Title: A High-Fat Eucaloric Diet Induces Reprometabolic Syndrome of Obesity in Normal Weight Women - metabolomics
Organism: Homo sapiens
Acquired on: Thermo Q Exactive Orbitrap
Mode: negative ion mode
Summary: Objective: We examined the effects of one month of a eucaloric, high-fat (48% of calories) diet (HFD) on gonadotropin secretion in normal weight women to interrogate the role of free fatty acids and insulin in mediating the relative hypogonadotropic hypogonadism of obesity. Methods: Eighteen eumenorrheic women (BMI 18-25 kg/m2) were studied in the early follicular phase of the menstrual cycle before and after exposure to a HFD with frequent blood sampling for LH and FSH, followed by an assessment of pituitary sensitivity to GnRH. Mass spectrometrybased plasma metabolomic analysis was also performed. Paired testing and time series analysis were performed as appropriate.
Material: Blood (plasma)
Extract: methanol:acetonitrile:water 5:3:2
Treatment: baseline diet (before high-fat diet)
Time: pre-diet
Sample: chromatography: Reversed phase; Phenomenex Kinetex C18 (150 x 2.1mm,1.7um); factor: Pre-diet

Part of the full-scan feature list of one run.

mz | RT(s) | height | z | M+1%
584.358 | 116 | 7.5e4 | - | -
218.963 | 116 | 6.5e4 | - | -
100.984 | 116 | 6.3e4 | - | -
150.030 | 116 | 5.6e4 | - | -
261.026 | 116 | 5.6e4 | - | -
857.676 | 116 | 5.4e4 | - | -
133.040 | 116 | 5.4e4 | - | -
131.070 | 116 | 5.2e4 | - | -
581.242 | 116 | 5.0e4 | - | -
101.932 | 116 | 4.7e4 | - | -
241.181 | 116 | 4.5e4 | - | -
179.056 | 116 | 4.2e4 | - | -
230.955 | 116 | 3.9e4 | - | -
203.082 | 116 | 3.7e4 | - | -
100.932 | 116 | 4.2e5 | - | -
129.054 | 116 | 2.9e5 | - | -
162.099 | 116 | 2.7e5 | - | -
73.028 | 116 | 2.6e5 | - | -
144.922 | 116 | 2.4e5 | - | -
253.093 | 116 | 2.3e5 | - | -
313.115 | 116 | 2.2e5 | - | -
452.279 | 116 | 2.2e5 | - | -
305.216 | 116 | 2.0e5 | - | -
115.919 | 116 | 1.6e5 | - | -
156.066 | 116 | 1.5e5 | - | -
136.039 | 116 | 1.4e5 | - | -
297.244 | 116 | 1.2e5 | - | -
500.279 | 116 | 1.2e5 | - | -
636.350 | 116 | 1.1e5 | - | -
432.312 | 116 | 1.1e5 | - | -
323.190 | 116 | 1.0e5 | - | -
305.033 | 116 | 9.3e4 | - | -
609.323 | 116 | 7.8e4 | - | -
441.253 | 116 | 7.5e4 | - | -
291.145 | 116 | 6.5e4 | - | -
838.562 | 116 | 6.3e4 | - | -
221.130 | 116 | 6.3e4 | - | -
156.920 | 116 | 6.1e4 | - | -
329.197 | 116 | 5.8e4 | - | -
185.082 | 116 | 5.5e4 | - | -
277.148 | 116 | 5.5e4 | - | -
222.134 | 116 | 5.2e4 | - | -
208.105 | 117 | 2.1e5 | 1 | 24
786.530 | 117 | 1.4e5 | - | -
612.262 | 117 | 1.1e5 | - | -
720.898 | 117 | 1.1e5 | 2 | 63
166.993 | 117 | 1.0e5 | - | -
151.039 | 117 | 9.7e4 | - | -
856.512 | 117 | 8.0e4 | - | -
389.237 | 117 | 6.9e4 | - | -
251.113 | 117 | 6.5e4 | - | -
161.913 | 117 | 6.1e4 | - | -
156.998 | 117 | 6.0e4 | - | -
449.130 | 117 | 5.6e4 | - | -
99.007 | 117 | 4.3e4 | - | -
187.097 | 117 | 4.2e4 | - | -
367.216 | 117 | 6.6e4 | - | -
235.101 | 117 | 5.6e4 | - | -
81.044 | 117 | 4.5e4 | - | -
480.310 | 117 | 1.6e5 | - | -
595.495 | 117 | 8.3e4 | - | -
894.549 | 117 | 6.9e4 | - | -
375.258 | 117 | 6.0e4 | - | -
760.514 | 117 | 5.0e4 | - | -
664.383 | 117 | 4.9e4 | - | -
871.692 | 117 | 4.8e4 | - | -
407.208 | 118 | 4.1e5 | 1 | 29
421.224 | 118 | 3.9e5 | 1 | 19
608.319 | 118 | 2.4e5 | - | -
810.530 | 118 | 2.3e5 | 1 | 44
337.206 | 118 | 2.2e5 | - | -
199.133 | 118 | 1.9e5 | - | -
580.327 | 118 | 1.8e5 | - | -
622.335 | 118 | 1.5e5 | 1 | 34
580.363 | 118 | 1.3e5 | - | -
588.331 | 118 | 1.2e5 | - | -
331.192 | 118 | 1.1e5 | - | -
307.195 | 118 | 1.1e5 | - | -
405.192 | 118 | 1.0e5 | - | -
203.046 | 118 | 9.5e4 | - | -
479.138 | 118 | 8.1e4 | - | -
504.310 | 118 | 7.4e4 | - | -
214.153 | 118 | 7.2e4 | - | -
303.200 | 118 | 7.1e4 | - | -
857.516 | 118 | 6.9e4 | - | -
295.086 | 118 | 6.8e4 | - | -
624.314 | 118 | 6.7e4 | - | -
92.727 | 118 | 6.6e4 | - | -
205.107 | 118 | 5.7e4 | - | -
530.302 | 118 | 5.4e4 | - | -
287.150 | 118 | 5.2e4 | - | -
273.135 | 118 | 5.2e4 | - | -
311.187 | 118 | 5.0e4 | - | -
158.975 | 118 | 4.0e4 | - | -
150.001 | 118 | 2.9e5 | - | -
201.149 | 118 | 1.5e5 | - | -
602.347 | 118 | 1.3e5 | - | -
419.248 | 118 | 1.2e5 | - | -
373.242 | 118 | 8.4e4 | - | -
183.102 | 118 | 8.2e4 | - | -
353.216 | 118 | 7.2e4 | - | -
787.533 | 118 | 6.9e4 | - | -
225.113 | 118 | 6.6e4 | - | -
238.098 | 118 | 6.6e4 | - | -
208.119 | 118 | 6.1e4 | - | -
437.268 | 118 | 4.7e4 | - | -
501.282 | 118 | 4.1e4 | - | -
885.551 | 118 | 1.5e5 | 1 | 44
604.363 | 118 | 1.2e5 | 1 | 42
590.348 | 118 | 1.2e5 | - | -
343.071 | 118 | 5.5e4 | - | -
538.352 | 118 | 4.8e4 | - | -
666.400 | 118 | 4.7e4 | - | -
232.925 | 118 | 4.5e4 | - | -
189.030 | 118 | 4.4e4 | - | -
125.023 | 118 | 4.4e4 | - | -
213.149 | 119 | 3.9e5 | - | -
333.208 | 119 | 3.0e5 | 1 | 25
381.232 | 119 | 8.4e4 | - | -
223.020 | 119 | 7.6e4 | - | -
861.551 | 119 | 6.7e4 | - | -
284.104 | 119 | 6.2e4 | - | -
99.044 | 119 | 4.5e4 | - | -
321.211 | 119 | 9.3e4 | - | -
433.263 | 119 | 7.9e4 | - | -
646.335 | 119 | 7.1e4 | - | -
294.180 | 119 | 6.8e4 | - | -
638.369 | 119 | 6.6e4 | - | -
351.221 | 119 | 5.6e4 | - | -
425.257 | 119 | 5.3e4 | - | -
257.176 | 119 | 2.8e5 | 1 | 22
268.192 | 119 | 5.6e4 | - | -
371.084 | 119 | 5.0e4 | - | -
779.564 | 119 | 4.6e4 | - | -
152.034 | 120 | 1.8e5 | - | -
632.319 | 120 | 1.2e5 | - | -
277.145 | 120 | 1.0e5 | - | -
804.577 | 120 | 8.6e4 | - | -
357.087 | 120 | 7.3e4 | - | -
417.232 | 120 | 6.4e4 | - | -
419.230 | 120 | 6.3e4 | - | -
652.384 | 120 | 6.1e4 | - | -
497.129 | 120 | 5.8e4 | - | -
636.262 | 120 | 5.8e4 | - | -
91.842 | 120 | 5.5e4 | - | -
528.274 | 120 | 5.3e4 | - | -
305.180 | 120 | 5.2e4 | - | -
581.330 | 120 | 5.0e4 | - | -
197.118 | 120 | 4.9e4 | - | -
680.415 | 120 | 4.1e4 | - | -
111.044 | 120 | 3.9e4 | - | -
473.283 | 120 | 1.7e5 | 1 | 34
407.282 | 120 | 1.2e5 | - | -
660.351 | 120 | 5.6e4 | - | -
816.578 | 120 | 3.7e4 | - | -
199.170 | 120 | 1.6e5 | - | -
98.043 | 120 | 4.0e4 | - | -
270.208 | 121 | 1.5e5 | - | -
299.198 | 121 | 6.3e4 | - | -
120.019 | 121 | 3.6e4 | - | -
343.213 | 122 | 1.1e5 | - | -
524.148 | 122 | 6.5e4 | - | -
92.032 | 122 | 3.4e4 | - | -
211.127 | 122 | 1.5e5 | - | -
286.087 | 122 | 4.5e4 | - | -
168.989 | 122 | 4.4e4 | - | -
297.047 | 123 | 2.4e5 | - | -
209.118 | 123 | 2.2e5 | - | -
269.176 | 123 | 1.0e5 | - | -
337.239 | 123 | 9.3e4 | - | -
281.176 | 123 | 7.6e4 | - | -
313.121 | 123 | 6.6e4 | - | -
331.192 | 123 | 6.3e4 | - | -
599.321 | 123 | 6.0e4 | - | -
262.976 | 123 | 6.0e4 | - | -
431.248 | 123 | 5.3e4 | - | -
908.565 | 123 | 4.6e4 | - | -
613.335 | 123 | 4.6e4 | - | -
153.091 | 123 | 2.5e5 | - | -
504.110 | 123 | 1.0e5 | - | -
315.058 | 123 | 6.3e4 | - | -
125.096 | 123 | 6.0e4 | - | -
265.181 | 123 | 5.9e4 | - | -
433.237 | 123 | 4.8e4 | - | -
215.051 | 123 | 1.7e5 | - | -
191.107 | 123 | 1.4e5 | - | -
291.162 | 123 | 5.6e4 | - | -
313.165 | 123 | 3.5e4 | - | -
507.158 | 124 | 5.6e4 | - | -
300.102 | 124 | 3.7e4 | - | -
444.143 | 124 | 4.3e5 | - | -
626.347 | 124 | 1.6e5 | 1 | 34
612.332 | 124 | 1.4e5 | - | -
159.117 | 124 | 1.1e5 | - | -
505.106 | 124 | 5.3e4 | - | -
857.677 | 124 | 3.7e4 | - | -
503.109 | 124 | 2.5e5 | - | -
445.138 | 124 | 2.1e5 | - | -
435.279 | 124 | 8.7e4 | - | -
552.332 | 124 | 8.2e4 | - | -
248.961 | 124 | 7.0e4 | - | -
538.315 | 124 | 6.8e4 | - | -
521.119 | 124 | 6.6e4 | - | -
854.586 | 124 | 6.4e4 | - | -
297.280 | 124 | 4.8e4 | - | -
197.191 | 125 | 3.8e4 | - | -
580.363 | 125 | 3.2e5 | 1 | 26
566.348 | 125 | 2.1e5 | 1 | 30
285.066 | 125 | 1.9e5 | - | -
225.025 | 125 | 1.7e5 | - | -
91.021 | 125 | 9.8e4 | - | -
445.193 | 125 | 8.0e4 | - | -
93.399 | 125 | 7.1e4 | - | -
299.187 | 125 | 7.0e4 | - | -
359.119 | 125 | 6.7e4 | - | -
319.195 | 125 | 4.7e4 | - | -
846.622 | 125 | 4.3e4 | - | -
198.931 | 125 | 4.2e4 | - | -
465.305 | 125 | 3.8e5 | 1 | 31
224.027 | 125 | 2.1e5 | - | -
431.177 | 125 | 1.9e5 | 1 | 27
286.203 | 125 | 1.8e5 | - | -
421.149 | 125 | 1.4e5 | - | -
226.181 | 125 | 7.3e4 | - | -
371.226 | 125 | 5.9e4 | - | -
112.986 | 125 | 5.3e4 | - | -
272.187 | 125 | 4.8e4 | - | -
295.192 | 126 | 1.7e5 | - | -
271.192 | 126 | 1.5e5 | - | -
283.192 | 126 | 2.6e5 | 1 | 21
282.208 | 126 | 2.6e5 | - | -
277.145 | 126 | 1.6e5 | - | -
311.118 | 126 | 1.4e5 | - | -
420.287 | 126 | 1.3e5 | - | -
358.124 | 126 | 1.1e5 | - | -
155.107 | 126 | 1.0e5 | - | -
436.283 | 126 | 6.1e4 | - | -
422.258 | 126 | 6.0e4 | - | -
319.177 | 126 | 4.9e4 | - | -
162.953 | 126 | 4.2e5 | - | -
215.165 | 126 | 3.7e5 | 1 | 14
371.139 | 126 | 3.6e5 | 1 | 18
468.192 | 126 | 3.2e5 | 1 | 32
403.253 | 126 | 2.9e5 | - | -
167.107 | 126 | 2.6e5 | - | -
359.263 | 126 | 2.3e5 | - | -
357.247 | 126 | 1.3e5 | - | -
421.263 | 126 | 1.0e5 | - | -
102.955 | 126 | 8.7e4 | - | -
164.950 | 126 | 7.2e4 | - | -
467.208 | 126 | 4.9e4 | - | -
819.597 | 127 | 5.6e4 | - | -
353.184 | 127 | 6.1e4 | - | -
377.273 | 127 | 4.7e4 | - | -
140.034 | 127 | 3.1e4 | - | -
365.183 | 128 | 1.1e5 | - | -
367.199 | 128 | 6.5e4 | - | -
283.211 | 128 | 6.3e4 | - | -
470.287 | 128 | 5.5e4 | - | -
219.102 | 128 | 5.5e4 | - | -
360.266 | 128 | 4.8e4 | - | -
233.154 | 128 | 4.8e4 | - | -
470.191 | 128 | 4.5e4 | - | -
205.123 | 128 | 2.2e5 | - | -
420.153 | 128 | 1.0e5 | - | -
448.170 | 128 | 9.6e4 | - | -
339.236 | 128 | 8.6e4 | - | -
405.250 | 128 | 6.2e4 | - | -
181.123 | 128 | 5.6e4 | - | -
66.008 | 128 | 7.8e4 | - | -
343.268 | 128 | 7.4e4 | - | -
94.003 | 128 | 5.9e4 | - | -
379.198 | 128 | 4.9e4 | - | -
371.066 | 129 | 6.6e4 | - | -
116.924 | 129 | 6.0e4 | - | -
72.992 | 129 | 5.0e4 | - | -
98.043 | 129 | 5.0e4 | - | -
211.134 | 129 | 2.9e5 | - | -
151.070 | 129 | 6.8e4 | - | -
425.131 | 129 | 1.0e5 | - | -
864.576 | 129 | 7.2e4 | - | -
375.258 | 129 | 5.6e4 | - | -
329.234 | 129 | 5.4e4 | - | -
409.263 | 129 | 4.9e4 | - | -
84.020 | 129 | 4.7e4 | - | -
459.203 | 130 | 4.1e5 | - | -
309.208 | 130 | 4.0e5 | 1 | 17
229.181 | 130 | 3.3e5 | - | -
417.268 | 130 | 3.3e5 | 1 | 23
842.584 | 130 | 2.8e5 | - | -
285.207 | 130 | 2.8e5 | - | -
490.149 | 130 | 2.2e5 | - | -
828.569 | 130 | 2.0e5 | - | -
853.580 | 130 | 1.6e5 | - | -
297.207 | 130 | 1.6e5 | - | -
225.111 | 130 | 1.2e5 | - | -
93.399 | 130 | 8.1e4 | - | -
239.126 | 130 | 7.6e4 | - | -
501.111 | 130 | 7.4e4 | - | -
404.256 | 130 | 7.0e4 | - | -
283.109 | 130 | 6.4e4 | - | -
830.593 | 130 | 6.0e4 | - | -
445.369 | 130 | 5.6e4 | - | -
347.226 | 130 | 5.3e4 | - | -
378.294 | 130 | 4.5e4 | - | -
149.133 | 130 | 8.6e4 | - | -
419.152 | 131 | 3.8e5 | - | -
447.171 | 131 | 1.9e5 | - | -
431.177 | 131 | 1.8e5 | - | -
433.152 | 131 | 1.7e5 | - | -
487.419 | 131 | 1.3e5 | - | -
460.206 | 131 | 1.2e5 | - | -
463.329 | 131 | 1.1e5 | - | -
319.177 | 131 | 6.1e4 | - | -
361.242 | 131 | 5.4e4 | - | -
871.692 | 131 | 5.1e4 | - | -
481.266 | 131 | 8.7e4 | - | -
428.874 | 131 | 7.5e4 | - | -
602.347 | 131 | 5.1e4 | - | -
108.055 | 131 | 3.9e5 | - | -
174.078 | 131 | 3.5e5 | - | -
135.066 | 131 | 3.4e5 | - | -
96.055 | 131 | 2.8e5 | - | -
90.008 | 131 | 1.9e5 | - | -
91.020 | 131 | 1.6e5 | - | -
94.040 | 131 | 1.4e5 | - | -
147.030 | 131 | 9.6e4 | - | -
129.045 | 131 | 7.5e4 | - | -
169.061 | 131 | 5.9e4 | - | -
94.028 | 131 | 5.2e4 | - | -
225.149 | 132 | 1.2e5 | - | -
491.145 | 132 | 9.1e4 | - | -
391.271 | 132 | 6.2e4 | - | -
779.579 | 132 | 5.6e4 | - | -
411.385 | 132 | 4.4e4 | - | -
91.021 | 132 | 3.5e5 | - | -
297.047 | 132 | 2.1e5 | - | -
253.181 | 132 | 1.5e5 | - | -
359.084 | 132 | 1.3e5 | - | -
792.580 | 132 | 1.2e5 | - | -
253.121 | 132 | 8.8e4 | - | -
176.046 | 132 | 6.4e4 | - | -
852.577 | 132 | 2.8e5 | - | -
818.593 | 132 | 1.5e5 | 1 | 45
844.609 | 132 | 8.8e4 | - | -
717.528 | 132 | 8.7e4 | - | -
843.589 | 132 | 6.7e4 | - | -
85.173 | 132 | 4.1e4 | - | -
223.134 | 133 | 9.3e4 | - | -
653.359 | 133 | 7.5e4 | - | -
381.196 | 133 | 6.7e4 | - | -
119.034 | 133 | 4.3e5 | - | -
323.223 | 133 | 1.2e5 | - | -
116.932 | 133 | 6.3e4 | - | -
239.165 | 133 | 6.0e4 | - | -
389.275 | 134 | 4.0e5 | 1 | 26
241.181 | 134 | 3.9e5 | 1 | 17
257.176 | 134 | 3.5e5 | 1 | 16
451.307 | 134 | 1.1e5 | - | -
354.203 | 134 | 9.8e4 | - | -
129.975 | 134 | 8.2e4 | - | -
190.062 | 134 | 7.1e4 | - | -
414.170 | 134 | 4.6e4 | - | -
405.305 | 134 | 3.4e5 | 1 | 27
453.323 | 134 | 3.3e5 | 1 | 29
467.233 | 134 | 3.0e5 | - | -
867.596 | 134 | 2.5e5 | - | -
427.182 | 134 | 1.3e5 | - | -
545.264 | 134 | 1.2e5 | - | -
315.254 | 134 | 1.2e5 | - | -
299.223 | 134 | 1.1e5 | - | -
437.292 | 134 | 1.0e5 | - | -
467.252 | 134 | 8.9e4 | - | -
535.409 | 134 | 8.4e4 | - | -
481.354 | 134 | 8.1e4 | - | -
752.554 | 134 | 6.9e4 | - | -
450.297 | 134 | 6.4e4 | - | -
160.935 | 134 | 5.3e4 | - | -
367.214 | 135 | 3.4e5 | - | -
501.435 | 135 | 1.6e5 | - | -
794.571 | 135 | 1.0e5 | - | -
579.412 | 135 | 8.6e4 | - | -
327.218 | 135 | 7.8e4 | - | -
253.142 | 135 | 7.7e4 | - | -
617.483 | 135 | 7.0e4 | - | -
477.344 | 135 | 1.6e5 | - | -
239.126 | 135 | 1.4e5 | - | -
242.105 | 135 | 8.9e4 | - | -
269.249 | 135 | 4.7e4 | - | -
221.154 | 135 | 2.2e5 | - | -
237.150 | 136 | 3.3e5 | - | -
227.201 | 136 | 2.0e5 | - | -
295.228 | 136 | 1.9e5 | - | -
255.197 | 136 | 1.9e5 | - | -
267.197 | 136 | 1.3e5 | - | -
421.300 | 136 | 1.2e5 | - | -
793.581 | 136 | 6.6e4 | - | -
785.672 | 136 | 5.4e4 | - | -
868.602 | 136 | 9.3e4 | - | -
368.218 | 136 | 6.9e4 | - | -
